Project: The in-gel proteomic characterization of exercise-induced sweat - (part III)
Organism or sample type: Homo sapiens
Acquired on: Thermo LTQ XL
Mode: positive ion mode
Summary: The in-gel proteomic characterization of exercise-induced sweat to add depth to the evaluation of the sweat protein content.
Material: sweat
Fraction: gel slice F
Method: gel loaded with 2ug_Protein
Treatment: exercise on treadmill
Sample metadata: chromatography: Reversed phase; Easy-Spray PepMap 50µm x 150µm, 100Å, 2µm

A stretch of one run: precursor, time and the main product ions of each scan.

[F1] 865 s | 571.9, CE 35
m/z           intensidade %
436.9         32
445.4         13
457.9         16
458.9         100
476.0         7
478.4         10
479.1         31
515.2         9
528.8         7
541.9         11
554.6         92
555.7         22
563.5         8
572.3         12

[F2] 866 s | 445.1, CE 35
m/z           intensidade %
175.1         3
288.3         4
309.1         4
330.4         4
331.1         7
341.0         19
351.0         10
387.4         5
414.7         9
426.2         10
426.9         58
428.0         11
429.0         100
436.0         7

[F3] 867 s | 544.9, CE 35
m/z           intensidade %
159.0         14
417.3         12
430.3         14
431.0         100
450.0         11
451.0         37
468.8         7
504.1         6
509.0         7
526.0         21
526.9         54
527.8         12
535.6         8
536.4         11

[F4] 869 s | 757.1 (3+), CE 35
m/z           intensidade %
620.9         100
638.0         8
642.8         45
662.8         18
663.7         8
729.4         8
732.2         28
735.8         15
737.0         32
738.4         33
739.2         36
741.7         20
743.1         39
743.9         10

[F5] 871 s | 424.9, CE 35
m/z           intensidade %
158.9         100
310.9         6
331.0         23
348.4         4
400.6         3
405.9         6
406.8         16
414.7         5
416.0         12

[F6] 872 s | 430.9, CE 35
m/z           intensidade %
158.9         100
294.4         6
295.1         14
317.0         13
319.0         7
320.9         18
336.9         28
341.0         32
342.0         91
343.0         45
358.8         6
359.7         6
412.1         10
412.9         17

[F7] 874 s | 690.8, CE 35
m/z           intensidade %
554.3         10
555.0         18
575.9         13
576.9         32
596.8         100
613.2         9
614.7         12
670.9         23
671.8         13
672.7         31
674.1         14
677.9         15
679.0         38
680.3         11

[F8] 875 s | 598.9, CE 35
m/z           intensidade %
463.0         30
484.0         58
485.0         55
504.9         29
541.1         21
563.0         26
568.4         23
580.3         46
581.0         100
582.0         46
586.6         44
589.3         39
590.1         20
599.0         30

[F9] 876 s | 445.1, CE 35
m/z           intensidade %
309.1         5
317.2         4
331.0         12
341.1         24
351.0         10
372.0         3
387.5         4
398.8         3
414.9         11
426.8         81
427.6         8
429.0         100
435.5         10
436.3         6

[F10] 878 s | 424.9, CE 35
m/z           intensidade %
159.0         100
310.8         7
330.9         22
400.8         3
405.9         10
406.9         18
415.8         12
424.9         4

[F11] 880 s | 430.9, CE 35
m/z           intensidade %
159.0         100
295.0         14
316.9         11
318.9         10
320.9         19
336.9         28
341.1         37
342.1         86
342.9         57
358.8         7
359.8         7
411.8         8
412.9         20
421.5         4

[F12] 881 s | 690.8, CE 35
m/z           intensidade %
554.7         23
562.2         6
575.9         23
576.9         36
595.8         6
596.8         100
615.0         6
632.5         6
672.0         21
672.8         48
673.5         12
674.6         8
675.9         8
681.6         9

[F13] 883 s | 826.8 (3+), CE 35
m/z           intensidade %
689.7         18
690.7         100
711.8         14
732.9         19
795.6         16
800.2         27
801.1         15
802.5         27
805.0         18
806.4         41
807.4         68
808.2         58
808.9         36
811.1         53

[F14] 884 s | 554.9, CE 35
m/z           intensidade %
419.0         15
441.0         27
460.8         100
478.6         26
497.4         19
524.8         25
525.4         59
535.3         15
536.3         83
537.0         41
537.7         19
543.2         23
545.6         32
546.3         20

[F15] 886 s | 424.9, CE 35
m/z           intensidade %
158.9         100
311.0         5
331.0         21
348.6         3
400.8         5
405.6         7
406.7         20
414.8         6
415.7         9

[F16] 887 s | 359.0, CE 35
m/z           intensidade %
264.9         6
268.0         10
269.0         11
270.0         26
271.0         9
327.1         14
337.9         8
340.3         8
341.0         100
342.2         5
349.5         7
350.6         10
351.4         4
358.9         4

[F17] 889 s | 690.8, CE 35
m/z           intensidade %
554.1         16
555.0         30
575.9         34
577.0         49
596.4         25
597.1         100
614.1         11
633.7         11
658.7         10
672.1         28
673.0         65
676.5         13
677.5         19
679.8         42

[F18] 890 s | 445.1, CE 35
m/z           intensidade %
309.0         5
331.0         12
341.1         21
351.0         8
352.0         4
387.6         7
414.8         10
426.9         79
428.0         17
429.1         100
435.0         5
435.8         7
436.4         5
444.8         7

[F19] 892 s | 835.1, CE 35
m/z           intensidade %
698.7         28
720.6         45
740.7         9
806.1         25
807.5         16
810.4         34
812.1         24
814.5         18
816.0         42
816.7         64
817.4         33
819.0         100
819.9         14
823.7         7

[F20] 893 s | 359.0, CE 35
m/z           intensidade %
264.9         5
268.2         10
269.0         14
270.0         17
271.0         9
287.1         5
327.0         9
329.6         4
337.7         8
340.4         10
341.0         100
342.0         5
350.6         15
358.7         4

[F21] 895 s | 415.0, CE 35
m/z           intensidade %
300.9         14
320.9         3
327.0         100
344.7         11
396.9         16
399.1         5
405.5         8
406.6         6

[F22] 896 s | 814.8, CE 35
m/z           intensidade %
678.9         12
686.5         38
687.6         8
700.0         15
700.9         47
720.5         7
770.4         9
784.7         6
790.7         28
794.5         5
795.7         28
796.8         44
798.4         100
799.4         17

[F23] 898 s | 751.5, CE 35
m/z           intensidade %
614.8         45
636.9         78
637.9         18
656.9         20
657.8         18
694.1         26
715.0         29
728.9         19
731.3         59
732.6         43
733.5         100
737.4         48
739.4         29
740.1         18

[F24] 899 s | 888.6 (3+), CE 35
m/z           intensidade %
773.8         36
774.9         20
859.4         15
861.7         17
862.6         25
865.2         93
866.0         19
867.4         47
868.5         37
869.8         78
871.2         100
872.4         18
873.4         46
874.8         17

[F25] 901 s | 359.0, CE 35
m/z           intensidade %
265.0         4
268.1         10
269.1         12
270.1         18
271.1         11
323.1         5
327.0         8
329.9         4
337.7         4
341.0         100
342.9         6
349.5         5
350.6         16
351.4         5

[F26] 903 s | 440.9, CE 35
m/z           intensidade %
158.9         63
327.1         16
328.0         19
348.0         21
396.7         18
397.9         17
411.4         15
421.3         13
423.0         86
423.9         100
424.9         46
432.3         63
433.1         18
433.8         14

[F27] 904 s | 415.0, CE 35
m/z           intensidade %
300.8         12
321.1         4
327.0         100
344.6         11
396.0         4
397.0         12
399.1         5
405.2         6
406.0         8

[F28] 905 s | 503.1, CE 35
m/z           intensidade %
221.1         10
265.1         6
281.2         100
298.4         10
341.0         16
389.1         8
408.9         13
415.0         31
445.2         4
466.8         6
484.1         6
484.9         34
493.5         11
494.6         9

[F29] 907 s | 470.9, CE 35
m/z           intensidade %
334.0         12
335.1         81
356.1         13
356.9         100
374.9         23
376.7         41
434.6         8
440.5         13
451.2         10
452.2         32
453.0         91
453.9         16
460.7         15
461.7         42

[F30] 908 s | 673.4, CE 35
m/z           intensidade %
275.3         18
300.1         38
371.3         34
374.3         26
399.3         62
527.2         14
536.9         16
545.5         19
558.9         40
579.0         13
579.9         13
654.0         16
655.3         100
662.2         20
